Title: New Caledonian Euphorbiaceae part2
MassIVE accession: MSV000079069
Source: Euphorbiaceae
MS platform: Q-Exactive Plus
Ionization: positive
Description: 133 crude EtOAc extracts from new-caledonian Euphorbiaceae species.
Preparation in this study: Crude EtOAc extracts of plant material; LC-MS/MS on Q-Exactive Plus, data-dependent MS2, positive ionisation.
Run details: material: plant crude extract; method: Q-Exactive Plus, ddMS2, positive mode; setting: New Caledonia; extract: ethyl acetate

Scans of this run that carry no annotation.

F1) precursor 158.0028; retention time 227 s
      m/z     Abund
===================
 106.9921       999
 125.0025       983
  97.0079       318
 128.9507       198
  78.9975       186
  55.9351       166
 115.9641       154
 135.9451        97
 117.9595        62
  74.9381        62
 146.9612        60
  90.9480        41

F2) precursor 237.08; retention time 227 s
      m/z     Abund
===================
 222.0520       999
 176.0467       505
 207.0284       416
 213.9224       341
  57.0705       334
 193.0495       332
 183.9117       327
 204.0415       316
 191.0333       291
  55.9350       229
 178.0618       195
 149.0118       175
 201.9222       149
 169.9322       125
 203.9382       125
 131.0016       114
 159.0801       100
 209.0803        57

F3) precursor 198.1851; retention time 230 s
      m/z     Abund
===================
 165.0544       999
 198.1850       471
 166.0577       313

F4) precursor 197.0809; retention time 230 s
      m/z     Abund
===================
 165.0545       999
 166.0578       185

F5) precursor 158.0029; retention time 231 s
      m/z     Abund
===================
 125.0025       999
 106.9922       988
  97.0079       314
 128.9508       201
  78.9975       197
  55.9351       171
 115.9642       164
 135.9452       102
  74.9380        67
 117.9596        66
 146.9612        59

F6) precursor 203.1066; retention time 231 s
      m/z     Abund
===================
 203.1065       999
 175.1116       256
 188.0830       218
 157.1010       112
 175.0755       106
 174.0675       105
 107.0494        96
 147.1167        96
 160.0883        86
 185.0959        64
  84.9601        58
 123.0441        53
 119.0857        53
  69.0340        52
 161.0963        43
 133.1012        42
 142.0775        42
 105.0701        40

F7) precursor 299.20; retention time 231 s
      m/z     Abund
===================
 163.0753       999
 123.1169       475
 203.1065       473
 215.1065       223
 229.1220       222
 135.0804       196
 189.0910       184
 299.1996       146
 109.1014       115
 177.0908       101
  81.0703        97
  95.0858        96
 243.1374        81
 201.0909        80
  69.0705        75
 213.1272        67
 191.1063        64
 164.0786        57

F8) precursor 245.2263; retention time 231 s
      m/z     Abund
===================
 163.1481       999
 149.1325       932
 245.2263       652
  97.1016       463
 189.1637       455
  95.0859       407
 175.1481       406
  81.0704       390
 135.1168       367
 109.1015       313
 107.0858       312
 121.1013       302
 161.1324       229
 123.1170       221
  93.0703       170
  83.0860       138
  55.0549       137
  69.0705       136

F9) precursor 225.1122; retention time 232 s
      m/z     Abund
===================
 165.0910       999
 210.0886       907
 133.0649       416
 195.0652       280
 150.0677       273
 177.0546       253
 162.0675       249
 137.0598       246
 105.0702       187
 193.0861       181
 149.0598       175
 197.0810        99
 225.1114        93
 163.0389        91
 135.0805        90
 178.0615        83
 161.0596        74
 209.0805        67

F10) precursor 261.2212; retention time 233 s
      m/z     Abund
===================
 243.2106       999
 261.2210       619
  95.0859       555
 189.1637       525
 111.0807       512
 123.0806       491
 187.1481       389
 173.1324       377
  81.0704       371
 121.1013       345
 107.0858       309
 109.1014       301
 147.1168       299
 119.0856       289
 133.1012       244
 159.1167       239
 135.1169       221
 161.1324       210

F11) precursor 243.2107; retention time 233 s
      m/z     Abund
===================
 243.2105       999
 173.1324       571
 187.1480       495
  95.0859       287
 159.1167       278
 145.1011       268
 121.1013       247
 119.0857       246
 149.1324       245
 147.1168       237
 135.1168       216
  81.0704       204
 161.1324       191
 107.0858       190
 133.1012       185
 131.0856       170
 201.1635       169
 109.1014       161

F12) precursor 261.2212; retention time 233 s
      m/z     Abund
===================
 243.2106       999
  95.0859       759
 123.0806       735
 111.0807       670
 189.1637       606
 261.2212       604
  81.0704       535
 187.1481       499
 121.1013       468
 173.1325       445
 244.2140       442
 107.0858       422
 109.1015       409
 147.1168       393
 119.0857       390
 133.1012       348
 135.1168       298
 149.1325       288

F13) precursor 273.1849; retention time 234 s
      m/z     Abund
===================
 189.0910       999
 177.0910       523
 137.0598       436
 203.1065       428
 163.0753       359
  69.0705       330
 273.1849       268
 191.1066       260
 175.0753       250
  97.1015       243
 217.1221       218
  55.0550       196
  83.0860       194
 185.0962        89
 199.1116        81
 231.1378        79
 151.0754        73
 190.0951        72

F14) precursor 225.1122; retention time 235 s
      m/z     Abund
===================
 210.0885       999
 165.0910       932
 133.0648       386
 195.0650       290
 150.0676       269
 162.0674       266
 177.0546       265
 137.0599       256
  63.8907       243
 165.0067       225
 193.0860       204
 105.0703       172
 149.0597       159
 197.0810       110
 163.0393       107
 178.0616        91
 135.0806        87
 121.0649        81

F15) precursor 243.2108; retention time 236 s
      m/z     Abund
===================
 243.2108       999
 173.1325       575
 187.1482       449
  95.0859       242
 145.1011       229
 119.0858       227
 159.1169       218
 147.1170       189
 131.0855       186
 161.1325       167
 121.1014       165
 201.1632       158
 135.1170       139
 133.1012       138
 105.0701       136
  81.0704       134
 107.0858       107
 109.1014        95

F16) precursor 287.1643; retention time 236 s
      m/z     Abund
===================
 203.1067       999
 163.0754       687
 189.0910       443
 177.0910       386
 287.1636       216
 201.0910       214
 175.0754       188
  97.0652       173
 171.0805       171
 111.0808       111
 131.0492       111
 185.0599       107
 199.1117       100
 269.1538        95
 137.0597        87
 217.0859        86
  69.0705        81
 229.1223        68

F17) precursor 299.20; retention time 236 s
      m/z     Abund
===================
 211.1117       999
 147.0804       998
 299.2001       971
 281.1895       870
 239.1429       868
 197.0960       838
 199.1117       751
 173.0960       649
 225.1270       601
 213.1272       554
 187.1117       500
 185.0961       486
 241.1584       438
 161.0959       433
 267.1742       427
  81.0704       375
  95.0860       356
 201.1278       255

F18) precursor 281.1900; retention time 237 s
      m/z     Abund
===================
 281.1900       999
 225.1274       506
 211.1116       497
 187.1117       462
 239.1430       348
  95.0860       334
 197.0960       271
 199.1117       244
 173.0960       234
 121.0650       142
 185.0963       135
 253.1582       121
  81.0703       113
 109.1015       112
 145.1012        90
 159.0804        79
 252.1508        77
 107.0859        76

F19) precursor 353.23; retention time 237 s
      m/z     Abund
===================
 353.2298       999
 338.0181       168
 289.0697        57
 302.0451        49
 172.8998        43
  93.0704        42
  67.0550        41

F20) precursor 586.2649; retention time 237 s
      m/z     Abund
===================
 199.1117       999
 231.1013       767
 223.0600       602
 211.1113       298
 241.1587       252
 185.0962       230
 147.0805       125
 171.0807       106
 421.1637       106
 200.1178       106
 287.1640       104
 187.1116       101
 201.1268        74
 301.1803        71
 269.1540        45

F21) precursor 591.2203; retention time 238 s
      m/z     Abund
===================
 245.0423       999
 369.1667       766
 591.2198       596
 351.1567       363
 573.2077       192
 445.1589        99
 573.6256        61
 205.1148        60
 545.2141        58
 301.2173        54
 314.0309        54
 306.8344        53
  77.0451        52

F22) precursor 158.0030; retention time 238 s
      m/z     Abund
===================
 106.9922       999
 125.0026       916
  97.0079       276
  78.9975       207
 128.9508       190
  55.9351       159
 115.9642       138
 102.0916       108
 135.9453        94
 117.9596        58
  74.9381        54
 146.9612        41

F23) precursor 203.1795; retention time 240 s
      m/z     Abund
===================
 203.1792       999
 147.1166       940
  95.0858       526
 105.0701       404
 109.1014       401
 133.1011       393
 119.0856       337
 107.0857       308
  81.0703       269
 161.1322       247
 121.1012       167
  84.9601       134
  93.0702       119
  69.0704        96
 175.1479        94
 123.1169        73
 148.1198        55
 135.1167        54

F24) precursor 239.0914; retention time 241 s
      m/z     Abund
===================
 179.0701       999
 207.0650       261
 164.0466       242
 151.0753       215
 147.0439       148
 193.0493        63
 180.0736        58
 192.0413        52
 136.0517        45
 208.0709        43

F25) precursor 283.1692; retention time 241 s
      m/z     Abund
===================
 283.1694       999
 121.0649       348
 199.1116       129
 185.0960        90
 236.8788        66
 111.0808        57
 241.1588        57
 161.0960        54
 149.0962        49
 171.0803        31
 213.1275        31
 173.0959        29
 241.1218        27
 227.1425        26
 107.0857        25
  69.0705        24
 231.8989        24
 147.0807        23

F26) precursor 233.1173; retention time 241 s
      m/z     Abund
===================
 173.0961       999
 201.0909       549
 145.1011       488
 158.0726       270
 155.0854       105
 143.0855        84
 174.0994        76
 183.0922        73
 186.0674        66
 233.1171        62
 202.0945        52
 189.0907        44

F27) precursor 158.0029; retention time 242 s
      m/z     Abund
===================
 106.9922       999
 125.0026       962
  97.0079       283
  78.9975       205
 128.9508       197
  55.9351       158
 115.9642       146
 135.9453       103
 102.0917        75
 117.9596        62
  74.9381        52
 146.9611        44

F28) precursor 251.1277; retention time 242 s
      m/z     Abund
===================
 167.0701       999
 173.0960       469
 201.0908       393
 251.1273       231
 192.0780       228
 145.1011       212
  59.0498       161
 175.0752       150
 178.0624       150
 107.0494       148
 158.0726       115
 233.1170        99
 181.0860        76
 193.0859        70
 207.1016        70
 161.0593        59
 145.0648        58
 191.1066        56

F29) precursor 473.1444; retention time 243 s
      m/z     Abund
===================
 149.0233       999
 385.0917       549
 341.0654       536
 193.0495       528
 359.0760       302
 429.1179       259
 175.0389       185
 386.0949        92
 473.1439        66
 342.0687        58
 150.0266        42

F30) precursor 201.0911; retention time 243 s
      m/z     Abund
===================
 158.0726       999
 173.0960       990
 145.1012       892
 143.0855       578
 201.0909       421
 155.0855       265
 186.0675       211
 130.0779       177
 183.0919       143
 105.0702       130
  57.0706       111
 117.0700       101
 159.0762        64
 171.0805        63
 174.0995        60
 159.1171        59
 189.0911        58
 146.1043        55

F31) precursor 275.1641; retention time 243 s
      m/z     Abund
===================
 203.1066       999
 177.0909       325
 257.1534       256
 163.0753       211
 201.0907       194
 137.0595       160
 259.1327       125
 171.0803       118
 189.0907        93
 175.0751        88
 187.0751        75
 225.1269        74
 204.1098        64
 260.1364        60
 191.1065        59
 215.1065        58
  95.0860        54
 133.1014        47

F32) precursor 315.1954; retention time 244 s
      m/z     Abund
===================
 123.0805       999
 297.1848       599
 195.1168       386
 213.1273       386
 255.1745       362
 315.1956       303
 239.1427       293
 133.1012       260
 173.0960       256
 169.1013       253
 175.1117       245
 237.1625       239
 147.0806       236
 199.1109       226
 171.1168       219
 185.0962       202
 211.1125       189
 159.0807       184

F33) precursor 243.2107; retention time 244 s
      m/z     Abund
===================
 243.2105       999
 119.0857       359
  95.0859       320
 133.1012       316
 147.1168       313
 187.1480       312
 161.1325       299
 173.1324       298
  97.1015       205
  81.0704       185
 121.1012       166
 109.1014       160
 159.1167       155
 105.0701       142
 107.0858       132
 145.1013       120
 201.1638       115
 135.1167       114

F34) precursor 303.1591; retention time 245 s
      m/z     Abund
===================
 303.1588       999
 147.0804       697
 175.0753       689
 173.0598       405
 121.0649       393
 187.0757       260
 285.1469       172
 273.1487       170
 189.0903       141
  95.0857       138
 201.0904       118
 119.0853       116
  81.0703       110
 159.0800       105
 109.1013       101
 121.1010       101
 230.1289        97
 161.0960        96

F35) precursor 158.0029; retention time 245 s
      m/z     Abund
===================
 106.9922       999
 125.0026       876
  97.0079       267
  78.9975       189
 128.9508       181
 115.9642       166
  55.9351       150
 135.9453        83
  74.9381        68
 117.9597        67
 102.0916        63

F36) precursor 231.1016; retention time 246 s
      m/z     Abund
===================
 171.0803       999
 185.0960       791
 189.0909       279
 170.0725       180
 231.1013       120
 172.0847        85
 157.1011        77
 186.0995        73
 213.0908        64
 167.0854        50

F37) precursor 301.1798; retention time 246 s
      m/z     Abund
===================
 199.1116       999
 185.0960       281
 241.1585       231
 171.0803       148
 173.0960       128
 187.1117       121
 231.1015        98
 213.1273        69
 200.1153        68
 301.1791        65
 159.0804        64
 259.1325        42
 201.1274        40

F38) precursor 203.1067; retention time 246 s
      m/z     Abund
===================
 203.1065       999
 175.1116       274
 188.0831       214
 157.1010       118
 174.0675       101
 175.0756        99
 107.0494        89
 147.1166        79
 185.0960        69
 160.0882        66
  84.9601        64
  69.0341        62
 161.0959        49
 147.0804        49
 119.0857        49
 123.0440        49
 142.0779        42
 105.0701        39

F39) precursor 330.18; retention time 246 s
      m/z     Abund
===================
 199.1117       999
 283.1691       651
 224.1194       577
 293.1534       540
 241.1221       487
 265.1584       387
 200.1168       340
 311.1639       320
 269.1532       319
 240.1139       251
 284.1725       235
 294.1568       221
 225.1238       208
 211.1116       198
 241.1589       186
 227.1066       175
 242.1259       153
 266.1622       152

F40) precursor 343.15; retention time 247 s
      m/z     Abund
===================
 240.2321       999
 191.1067       399
 151.0390       292
 151.0754       225
 159.0805       190
 219.1014       185
 137.0598        91
 325.1438        84
 284.1044        73
 297.1120        70
 293.1174        62
 310.1197        52
 297.1483        51
 183.1743        42
 204.0783        42
 241.2356        40

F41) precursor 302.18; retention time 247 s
      m/z     Abund
===================
 199.1117       999
 185.0961       280
 200.1150       238
 241.1586       215
 171.0804       147
 173.0962       123
 187.1118       120
 231.1015        94
 159.0805        86
 213.1273        75
 147.0806        67
 242.1620        63
 189.0909        56
 186.0995        55
 259.1323        50
  69.0705        45
 201.1288        45

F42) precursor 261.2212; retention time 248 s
      m/z     Abund
===================
 243.2106       999
 261.2212       707
  95.0859       545
 123.0806       537
 109.1014       450
 111.0807       442
 189.1637       395
  81.0704       371
 187.1481       343
 173.1324       335
 147.1168       273
 107.0858       271
 121.1013       251
 135.1169       247
 149.1324       235
 119.0857       234
 133.1012       231
 159.1168       225

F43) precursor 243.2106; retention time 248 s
      m/z     Abund
===================
 243.2106       999
 173.1324       515
 187.1480       452
 159.1168       260
  95.0859       246
 119.0857       235
 145.1011       234
 147.1168       208
 135.1168       181
 121.1013       173
 161.1324       156
  81.0704       152
 131.0856       146
 133.1012       141
 107.0858       140
 201.1637       135
 105.0702       130
 109.1014       129

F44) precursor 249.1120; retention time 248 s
      m/z     Abund
===================
 173.0597       999
 171.0805       278
 189.0910       162
 161.0960        85
 213.0912        85
 231.1016        58
 174.0632        56

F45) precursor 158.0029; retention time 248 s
      m/z     Abund
===================
 106.9922       999
 125.0026       923
  97.0080       281
  78.9975       202
 128.9508       172
 115.9642       167
  55.9351       135
 135.9454        86
 117.9596        64
  74.9381        61
 102.0916        52
 146.9612        48

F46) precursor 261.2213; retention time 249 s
      m/z     Abund
===================
 243.2106       999
 261.2211       653
 123.0806       611
  95.0859       565
 109.1014       503
 111.0807       475
 189.1637       446
  81.0695       409
 244.2140       407
 187.1480       392
 173.1324       368
 107.0858       315
 147.1168       312
 119.0857       282
 121.1014       273
 135.1168       271
 133.1012       250
 149.1324       243

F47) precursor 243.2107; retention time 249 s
      m/z     Abund
===================
 243.2106       999
 173.1324       584
 187.1480       512
  95.0859       299
 159.1168       297
 119.0857       292
 145.1011       280
 121.1013       231
 147.1168       227
  81.0704       198
 135.1168       196
 133.1012       182
 131.0855       179
 107.0858       178
 161.1325       168
 105.0701       155
 109.1014       154
 201.1636       141

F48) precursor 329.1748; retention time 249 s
      m/z     Abund
===================
 199.1116       999
 283.1689       780
 293.1535       703
 224.1197       650
 241.1228       499
 329.1741       472
 311.1641       429
 269.1527       427
 265.1577       382
 211.1117       345
  83.0861       241
 200.1187       220
 240.1146       209
 275.1427       201
 227.1067       198
 241.1586       194
 185.0960       189
 223.1114       175

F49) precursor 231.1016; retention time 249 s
      m/z     Abund
===================
 173.0596       999
 171.0803       450
 185.0959       215
 189.0908       183
 161.0960        78
 174.0630        61
 231.1014        59
 213.0908        54
 170.0721        47

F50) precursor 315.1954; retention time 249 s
      m/z     Abund
===================
 187.1116       999
 173.0959       727
 213.1272       647
 197.0959       500
 199.1113       441
 237.1270       431
 279.1737       383
 211.1116       381
 185.0961       378
 223.1112       295
 147.0802       277
 239.1430       273
 251.1420       246
 250.1350       181
 315.1950       152
 297.1858       147
 201.1269       146
 269.1530       145

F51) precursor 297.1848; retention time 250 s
      m/z     Abund
===================
 279.1740       999
 173.0959       816
 187.1117       758
 237.1270       676
 223.1115       567
 185.0960       566
 211.1115       565
 199.1115       554
 197.0960       512
 213.1272       488
 297.1844       477
 251.1423       437
 239.1428       410
 250.1349       354
  81.0703       240
 264.1505       239
 147.0802       234
 225.1270       196

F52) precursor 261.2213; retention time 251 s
      m/z     Abund
===================
 243.2104       999
  95.0858       659
  81.0703       615
 261.2214       589
 147.1167       547
 109.1015       488
 149.1323       441
 173.1324       439
 187.1477       421
 161.1326       366
  97.1015       365
 135.1167       363
 121.1014       351
 246.1399       346
 119.0859       341
 123.0804       341
 107.0858       320
 189.1632       305

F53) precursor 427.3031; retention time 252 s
      m/z     Abund
===================
 427.3022       999
 391.2686       102
 409.2804        89
 373.2631        17
 392.2711        16
  95.0862        13
  81.0705        12
 410.2855        12
 251.9415        12
 307.1349        11
 186.7928        11
 255.1432        11

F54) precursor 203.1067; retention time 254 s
      m/z     Abund
===================
 203.1066       999
 188.0832       717
 143.0855       214
 171.0804       171
 172.0882        73
 189.0864        49
  84.9602        49
 175.1117        48
 145.1011        40

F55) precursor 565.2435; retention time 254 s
      m/z     Abund
===================
 237.0756       999
 199.1117       984
 241.1578       340
 185.0956       273
 171.1172       232
 435.1787       183
 231.1016        81
 171.0808        75
 200.1174        73
 187.1125        68
 147.0806        55
 287.1636        54
 169.0649        48
  69.0704        47
 211.1134        45
 195.1176        44

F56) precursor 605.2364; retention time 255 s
      m/z     Abund
===================
 259.0576       999
 369.1668       529
 351.1572       399
 605.2353       373
 587.2249       175
 193.0851        75
 559.2299        57
 323.1628        48
 223.1093        46

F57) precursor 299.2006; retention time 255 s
      m/z     Abund
===================
 147.0804       999
 299.2004       744
 119.0858       528
 161.0960       430
 123.0806       416
 257.1900       368
 173.0961       352
 239.1792       330
 281.1895       307
 149.0961       280
 109.0650       264
 123.1170       255
 197.1328       234
 171.1167       216
 187.1117       216
 152.1195       215
 133.1011       203
  95.0859       199

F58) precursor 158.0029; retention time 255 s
      m/z     Abund
===================
 106.9923       999
 125.0027       933
  97.0080       300
  78.9976       192
 115.9643       183
 128.9509       165
  55.9351       123
 135.9454        82
 117.9597        81
  74.9381        70
 102.0917        45

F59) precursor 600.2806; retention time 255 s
      m/z     Abund
===================
 199.1116       999
 237.0757       694
 231.1015       550
 211.1118       363
 241.1582       328
 185.0961       286
 435.1804       192
 287.1641       141
 187.1110       124
 477.2289       117
 147.0802       106
 171.0802        91
 245.1165        91
 301.1789        86
 200.1174        83
 259.1326        66
 173.0958        63
 201.1274        63

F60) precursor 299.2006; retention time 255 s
      m/z     Abund
===================
 147.0804       999
 119.0857       620
 299.2001       557
 123.0806       462
 161.0961       365
 239.1794       340
 173.0961       334
 109.0651       328
 257.1898       278
 149.0963       269
 152.1197       264
  81.0704       257
 281.1896       254
 123.1170       244
 197.1324       234
 107.0858       231
 171.1169       225
 133.1012       219

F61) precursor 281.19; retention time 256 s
      m/z     Abund
===================
 281.1898       999
 211.1118       415
 225.1273       375
 239.1794       355
 173.0961       320
 239.1427       284
 187.1116       254
 197.1323       192
 223.1479       170
  95.0860       166
 145.1012       162
 266.1662       147
 133.1012       145
 147.0805       142
 119.0857       139
 238.1713       137
 263.1801       135
 159.1170       132

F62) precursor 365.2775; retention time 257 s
      m/z     Abund
===================
 307.2718       999
 126.0527       868
 240.2321       808
 262.2140       418
 365.2763        83
 308.2766        69

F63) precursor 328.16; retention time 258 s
      m/z     Abund
===================
 151.0754       999
 137.0598       609
 203.1066       312
 152.0787       143
 165.0910        74
 138.0631        74
 171.0805        69
 204.1101        65
 188.0832        63
 119.0494        56
  91.0547        47

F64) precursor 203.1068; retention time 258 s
      m/z     Abund
===================
 203.1067       999
 188.0832       689
 143.0856       227
 171.0804       160
  84.9602       130
 172.0883        66
 189.0868        49
 175.1117        47
 145.1011        46
 180.9843        41
 147.1167        38
 185.0960        31
 157.1012        30
 162.9738        28

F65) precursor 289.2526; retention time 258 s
      m/z     Abund
===================
 163.1481       999
 149.1325       354
  95.0860       229
  81.0704       210
 123.1170       204
 107.0858       197
 109.1014       175
 121.1013       136
  93.0704       109
 135.1169        96
 175.1481        93
 289.2515        92
 161.1326        84
  67.0549        83
 147.1170        78
 271.2422        76
  69.0705        67
 164.1514        59

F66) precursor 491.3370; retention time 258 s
      m/z     Abund
===================
 107.0859       999
 119.0857       697
 121.1014       674
 145.1013       662
 159.1169       635
  93.0704       619
 163.1482       567
 133.1012       559
  95.0860       555
 147.1171       480
  81.0704       457
 105.0703       438
 157.1014       431
 173.1324       424
 183.1168       387
 109.1016       378
 185.1328       377
 171.1171       375

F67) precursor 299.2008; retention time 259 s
      m/z     Abund
===================
 299.1999       999
 147.0805       836
 119.0858       671
 173.0963       476
 187.1118       442
 213.1279       426
 281.1891       340
 123.1171       339
 107.0857       336
 239.1798       318
 257.1898       309
 135.1170       299
 161.0964       293
 109.0649       292
  81.0704       291
 135.0803       289
 123.0809       286
  95.0859       286

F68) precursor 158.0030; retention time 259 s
      m/z     Abund
===================
 106.9923       999
 125.0027       970
  97.0080       309
  78.9976       203
 115.9643       192
 128.9509       153
  55.9351       122
 117.9598        78
 135.9455        77
  74.9382        72
 102.0917        44

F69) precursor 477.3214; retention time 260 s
      m/z     Abund
===================
 107.0859       999
 163.1481       563
 121.1014       512
 119.0858       494
  95.0860       480
  93.0704       462
 147.1169       449
 145.1012       446
 159.1168       442
 133.1012       420
  81.0704       372
 109.1014       337
 157.1012       305
 171.1168       296
 173.1323       295
 335.1850       282
 149.1325       278
 105.0703       275

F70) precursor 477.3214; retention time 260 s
      m/z     Abund
===================
 107.0859       999
 163.1481       614
 121.1014       604
 147.1168       520
 119.0857       513
  93.0703       495
  95.0860       486
 159.1167       483
 145.1013       450
  81.0704       429
 109.1015       404
 133.1014       373
 135.1169       320
 105.0701       307
 173.1326       302
 157.1010       276
 149.1329       271
 185.1321       265

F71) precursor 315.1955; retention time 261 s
      m/z     Abund
===================
 165.1273       999
 163.0753       861
 189.0908       270
 187.1120       193
 199.1115       190
 315.1948       184
 173.0961       175
 159.0803       169
 121.1012       169
 229.1226       162
 123.1169       161
 147.0805       146
 185.0959       145
 227.1074       119
 135.0803       112
  95.0858       107
 213.1278       103
 187.0757        90

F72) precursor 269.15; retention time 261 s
      m/z     Abund
===================
 269.1533       999
 227.1064       485
 240.1142       418
 254.1299       235
 237.1273       222
 226.0986       133
 241.1207        93
 225.0909        85
 209.0962        82
 195.0804        82
 251.1428        81
 209.1320        76
 201.0909        74
 213.0908        63
 239.1062        54
 212.0828        38
 208.0881        32
 228.1099        30

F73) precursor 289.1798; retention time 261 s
      m/z     Abund
===================
 203.1065       999
 163.0752       340
 177.0909       312
 201.0909       244
 137.0596       198
 271.1689       165
 189.0909       156
 191.1065       147
 185.0960       116
 215.1065       115
  99.0807        98
 171.0802        95
 231.1372        78
 204.1104        71
 273.1479        69
 109.1014        61
 187.0749        59
 229.1217        58

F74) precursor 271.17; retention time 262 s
      m/z     Abund
===================
 271.1691       999
 201.0910       903
 163.0753       589
 177.0910       566
 215.1066       506
  95.0859       355
 229.1223       345
 109.1014       260
 137.0597       230
 242.1301       229
 187.0752       225
 228.1133       218
 189.0909       215
 256.1459       179
 151.0754       165
 175.0753       152
 239.1431       137
  81.0703        89
